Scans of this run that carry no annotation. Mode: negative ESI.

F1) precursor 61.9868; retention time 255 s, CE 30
* 61.9868 -> 999

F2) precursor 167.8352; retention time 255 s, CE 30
* 132.8662 -> 999;
* 167.8350 -> 215

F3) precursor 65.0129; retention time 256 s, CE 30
* 54.8337 -> 11;
* 58.2362 -> 12;
* 61.4165 -> 11;
* 65.0129 -> 999

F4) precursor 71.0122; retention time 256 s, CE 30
* 68.8909 -> 122;
* 71.0120 -> 999

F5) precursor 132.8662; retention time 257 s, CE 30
* 71.0121 -> 19;
* 115.0023 -> 34;
* 132.8662 -> 999

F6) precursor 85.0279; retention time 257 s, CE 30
* 54.8494 -> 915;
* 58.6314 -> 984;
* 67.1478 -> 968;
* 71.2371 -> 999

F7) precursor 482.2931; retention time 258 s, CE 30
* 107.9857 -> 5;
* 304.2119 -> 6;
* 482.2927 -> 999

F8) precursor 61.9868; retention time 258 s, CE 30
* 61.9868 -> 999

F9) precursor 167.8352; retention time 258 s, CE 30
* 132.8662 -> 999;
* 167.8353 -> 211

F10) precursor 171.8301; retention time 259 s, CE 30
* 99.9242 -> 121;
* 115.9192 -> 145;
* 134.8636 -> 937;
* 136.8612 -> 999;
* 171.8298 -> 469

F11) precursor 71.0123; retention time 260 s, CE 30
* 58.4387 -> 45;
* 63.0333 -> 52;
* 63.8777 -> 46;
* 68.7939 -> 54;
* 71.0123 -> 999

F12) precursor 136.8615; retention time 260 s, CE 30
* 59.9538 -> 21;
* 123.8512 -> 24;
* 123.9080 -> 26;
* 136.8611 -> 999

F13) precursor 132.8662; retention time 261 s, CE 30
* 71.0121 -> 16;
* 115.0022 -> 31;
* 132.8662 -> 999

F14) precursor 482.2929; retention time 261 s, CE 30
* 53.5874 -> 31;
* 53.5906 -> 11;
* 482.2928 -> 999

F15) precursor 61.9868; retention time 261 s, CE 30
* 61.9868 -> 999

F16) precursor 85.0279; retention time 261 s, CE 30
* 52.0501 -> 577;
* 55.0175 -> 999;
* 57.0331 -> 595;
* 85.0280 -> 745

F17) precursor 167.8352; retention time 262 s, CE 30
* 132.8662 -> 999;
* 167.8350 -> 220

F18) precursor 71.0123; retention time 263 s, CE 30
* 50.7177 -> 56;
* 51.5834 -> 49;
* 52.2768 -> 49;
* 53.8171 -> 59;
* 57.7791 -> 51;
* 57.8556 -> 51;
* 57.9621 -> 51;
* 57.9914 -> 47;
* 61.6106 -> 49;
* 61.8080 -> 48;
* 62.0693 -> 51;
* 66.0999 -> 46;
* 67.6055 -> 54;
* 71.0122 -> 999

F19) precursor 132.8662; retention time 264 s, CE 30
* 71.0124 -> 14;
* 75.9739 -> 8;
* 115.0020 -> 36;
* 132.8662 -> 999

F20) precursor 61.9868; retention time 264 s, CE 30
* 61.9867 -> 999

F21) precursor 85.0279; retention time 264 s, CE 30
* 55.0173 -> 977;
* 58.5379 -> 999;
* 69.0664 -> 757;
* 74.3772 -> 745;
* 76.5425 -> 692;
* 79.2253 -> 699

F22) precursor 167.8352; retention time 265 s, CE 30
* 132.8662 -> 999;
* 167.8351 -> 238

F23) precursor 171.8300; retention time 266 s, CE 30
* 99.9243 -> 170;
* 115.9190 -> 254;
* 127.9554 -> 42;
* 134.8638 -> 953;
* 136.8612 -> 999;
* 171.8298 -> 394

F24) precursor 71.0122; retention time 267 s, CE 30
* 50.6756 -> 97;
* 59.2899 -> 88;
* 71.0122 -> 999

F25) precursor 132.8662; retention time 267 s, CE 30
* 71.0122 -> 16;
* 115.0021 -> 13;
* 132.8662 -> 999

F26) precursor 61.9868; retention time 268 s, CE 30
* 61.9868 -> 999

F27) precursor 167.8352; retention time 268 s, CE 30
* 132.8662 -> 999;
* 167.8352 -> 213

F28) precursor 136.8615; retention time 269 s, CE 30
* 60.3933 -> 23;
* 67.3552 -> 19;
* 91.6384 -> 21;
* 136.8612 -> 999

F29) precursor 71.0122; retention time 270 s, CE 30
* 50.7732 -> 90;
* 55.6406 -> 107;
* 65.1669 -> 93;
* 71.0123 -> 999

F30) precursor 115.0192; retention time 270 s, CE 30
* 72.1291 -> 160;
* 88.6791 -> 151;
* 94.1357 -> 144;
* 100.3843 -> 147;
* 115.0195 -> 999

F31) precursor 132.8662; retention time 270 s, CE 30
* 58.9740 -> 12;
* 71.0122 -> 20;
* 115.0019 -> 49;
* 132.8661 -> 999

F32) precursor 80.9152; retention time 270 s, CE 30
* 80.9152 -> 999

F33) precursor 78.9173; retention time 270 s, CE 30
* 78.9172 -> 999

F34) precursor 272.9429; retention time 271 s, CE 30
* 80.9152 -> 999

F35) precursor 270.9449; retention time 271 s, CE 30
* 78.9172 -> 999

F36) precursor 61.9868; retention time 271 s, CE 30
* 61.9868 -> 999

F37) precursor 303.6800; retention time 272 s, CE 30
* 222.7635 -> 999;
* 224.7614 -> 760;
* 303.6803 -> 211

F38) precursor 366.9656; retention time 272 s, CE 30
* 78.9172 -> 999;
* 115.0022 -> 228;
* 125.0227 -> 39;
* 139.0020 -> 32;
* 169.0130 -> 76;
* 175.0232 -> 584;
* 227.0196 -> 36;
* 243.0500 -> 31;
* 287.0409 -> 90

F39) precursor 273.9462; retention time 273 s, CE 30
* 80.9152 -> 999

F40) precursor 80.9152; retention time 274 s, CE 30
* 80.9152 -> 999

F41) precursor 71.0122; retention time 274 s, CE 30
* 53.0017 -> 145;
* 54.9811 -> 15;
* 71.0122 -> 999

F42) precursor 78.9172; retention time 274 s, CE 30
* 78.9172 -> 999

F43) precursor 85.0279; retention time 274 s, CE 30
* 55.0175 -> 999;
* 81.5330 -> 261

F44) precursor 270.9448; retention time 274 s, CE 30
* 78.9172 -> 999

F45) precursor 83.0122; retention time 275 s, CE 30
* 55.0173 -> 950;
* 59.7458 -> 118;
* 83.0122 -> 999

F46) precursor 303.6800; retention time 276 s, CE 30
* 222.7635 -> 999;
* 224.7616 -> 731;
* 303.6797 -> 167

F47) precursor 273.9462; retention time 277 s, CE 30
* 80.9152 -> 999

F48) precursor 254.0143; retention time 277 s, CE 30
* 61.9867 -> 999

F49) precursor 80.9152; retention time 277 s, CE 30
* 80.9152 -> 999

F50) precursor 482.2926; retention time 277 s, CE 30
* 53.5872 -> 30;
* 53.5905 -> 10;
* 120.5700 -> 12;
* 199.8286 -> 16;
* 482.2928 -> 999

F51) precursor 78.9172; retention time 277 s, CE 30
* 78.9172 -> 999

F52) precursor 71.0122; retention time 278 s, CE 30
* 53.0017 -> 137;
* 68.9965 -> 43;
* 71.0122 -> 999

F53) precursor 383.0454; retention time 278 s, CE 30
* 59.9936 -> 650;
* 112.9860 -> 999;
* 251.3092 -> 821;
* 334.3125 -> 731

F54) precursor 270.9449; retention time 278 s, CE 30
* 78.9172 -> 999

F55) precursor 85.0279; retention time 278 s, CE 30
* 55.0175 -> 999;
* 57.0330 -> 670;
* 78.8934 -> 105;
* 85.0276 -> 407

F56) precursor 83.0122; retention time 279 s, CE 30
* 53.3887 -> 56;
* 55.0174 -> 999;
* 55.1368 -> 53;
* 61.8079 -> 50;
* 63.1457 -> 49;
* 77.8060 -> 53;
* 79.3186 -> 53;
* 83.0123 -> 776

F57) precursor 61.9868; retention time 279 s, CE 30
* 61.9868 -> 999

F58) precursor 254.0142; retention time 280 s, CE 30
* 61.9868 -> 999

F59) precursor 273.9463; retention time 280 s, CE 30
* 80.9152 -> 999

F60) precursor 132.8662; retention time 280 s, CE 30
* 50.8806 -> 12;
* 71.0119 -> 20;
* 96.6055 -> 11;
* 106.4150 -> 12;
* 115.0017 -> 28;
* 126.8078 -> 12;
* 128.5137 -> 13;
* 132.8661 -> 999

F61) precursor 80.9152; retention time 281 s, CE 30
* 80.9152 -> 999

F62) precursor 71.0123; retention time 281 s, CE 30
* 53.0017 -> 120;
* 68.9966 -> 39;
* 71.0122 -> 999

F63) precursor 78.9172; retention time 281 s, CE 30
* 66.0485 -> 5;
* 78.9172 -> 999

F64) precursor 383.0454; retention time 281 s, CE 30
* 95.9348 -> 286;
* 152.8745 -> 260;
* 191.0546 -> 999;
* 323.1252 -> 265

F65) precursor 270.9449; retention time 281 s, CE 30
* 78.9172 -> 999

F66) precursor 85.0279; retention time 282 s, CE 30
* 55.0173 -> 999;
* 57.0331 -> 497;
* 85.0278 -> 170

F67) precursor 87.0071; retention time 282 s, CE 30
* 61.7828 -> 139;
* 72.9916 -> 206;
* 87.0073 -> 999

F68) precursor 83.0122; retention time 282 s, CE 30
* 55.0174 -> 999;
* 57.0777 -> 89;
* 80.8734 -> 82;
* 83.0121 -> 958

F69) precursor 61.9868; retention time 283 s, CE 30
* 61.9868 -> 999

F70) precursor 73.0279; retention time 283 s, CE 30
* 52.5901 -> 805;
* 54.7612 -> 797;
* 54.9150 -> 898;
* 55.4852 -> 849;
* 55.8062 -> 769;
* 59.2281 -> 820;
* 59.9047 -> 770;
* 61.6547 -> 858;
* 61.7890 -> 763;
* 62.1533 -> 784;
* 62.3561 -> 999;
* 64.8457 -> 950;
* 68.5755 -> 958;
* 69.1856 -> 996

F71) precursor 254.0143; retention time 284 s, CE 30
* 61.9868 -> 999

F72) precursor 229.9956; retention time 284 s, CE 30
* 99.0074 -> 288;
* 100.0108 -> 759;
* 112.0106 -> 275;
* 112.9865 -> 346;
* 113.9900 -> 999;
* 130.0213 -> 296;
* 150.0544 -> 339;
* 170.1167 -> 164;
* 174.0117 -> 310

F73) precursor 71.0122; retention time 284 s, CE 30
* 53.0017 -> 126;
* 68.9965 -> 39;
* 71.0122 -> 999

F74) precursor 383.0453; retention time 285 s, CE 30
* 81.8825 -> 549;
* 142.9966 -> 558;
* 163.8967 -> 616;
* 189.1767 -> 559;
* 191.0545 -> 999;
* 270.9430 -> 578

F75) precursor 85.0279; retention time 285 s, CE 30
* 55.0174 -> 999;
* 57.0329 -> 440;
* 85.0276 -> 320

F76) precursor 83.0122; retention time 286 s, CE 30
* 55.0146 -> 152;
* 55.0172 -> 999;
* 83.0121 -> 971

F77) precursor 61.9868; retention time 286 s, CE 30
* 61.9868 -> 999

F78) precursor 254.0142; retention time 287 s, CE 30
* 61.9867 -> 999

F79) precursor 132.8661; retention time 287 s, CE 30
* 50.9936 -> 10;
* 71.0122 -> 20;
* 115.0021 -> 41;
* 132.8661 -> 999

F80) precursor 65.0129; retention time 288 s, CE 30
* 51.7073 -> 13;
* 65.0129 -> 999

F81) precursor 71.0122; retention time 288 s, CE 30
* 53.0018 -> 140;
* 67.7434 -> 13;
* 68.9966 -> 23;
* 71.0122 -> 999

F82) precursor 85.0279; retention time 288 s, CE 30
* 55.0174 -> 999;
* 57.0328 -> 262;
* 65.1262 -> 243

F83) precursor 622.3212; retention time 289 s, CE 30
* 74.0231 -> 217;
* 142.9970 -> 212;
* 173.0071 -> 49;
* 448.3052 -> 999

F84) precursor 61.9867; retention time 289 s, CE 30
* 61.9868 -> 999

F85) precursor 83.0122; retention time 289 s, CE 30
* 55.0173 -> 394;
* 60.3901 -> 149;
* 67.6542 -> 159;
* 79.1859 -> 158;
* 83.0121 -> 999

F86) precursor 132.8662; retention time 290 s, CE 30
* 71.0121 -> 15;
* 115.0019 -> 22;
* 130.9818 -> 11;
* 132.8662 -> 999

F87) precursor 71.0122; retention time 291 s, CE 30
* 53.0018 -> 133;
* 56.1549 -> 23;
* 64.3511 -> 18;
* 67.4662 -> 18;
* 68.9965 -> 33;
* 71.0122 -> 999

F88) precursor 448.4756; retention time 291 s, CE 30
* 74.0231 -> 999;
* 386.3044 -> 63

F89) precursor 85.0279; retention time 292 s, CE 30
* 55.0173 -> 999;
* 63.2267 -> 736;
* 64.6480 -> 762

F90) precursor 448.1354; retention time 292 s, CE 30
* 74.0231 -> 999;
* 386.3049 -> 64

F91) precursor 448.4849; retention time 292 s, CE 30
* 74.0231 -> 999;
* 386.3043 -> 63

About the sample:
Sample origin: Homo sapiens
Acquired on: Thermo Q Exactive Plus Orbitrap
Preparation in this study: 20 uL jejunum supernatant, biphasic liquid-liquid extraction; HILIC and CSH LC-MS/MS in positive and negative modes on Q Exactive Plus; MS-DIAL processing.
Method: HILIC, negative mode
Material: jejunum lumen supernatant
Time: time point 7
This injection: factor: Time point 7
Study: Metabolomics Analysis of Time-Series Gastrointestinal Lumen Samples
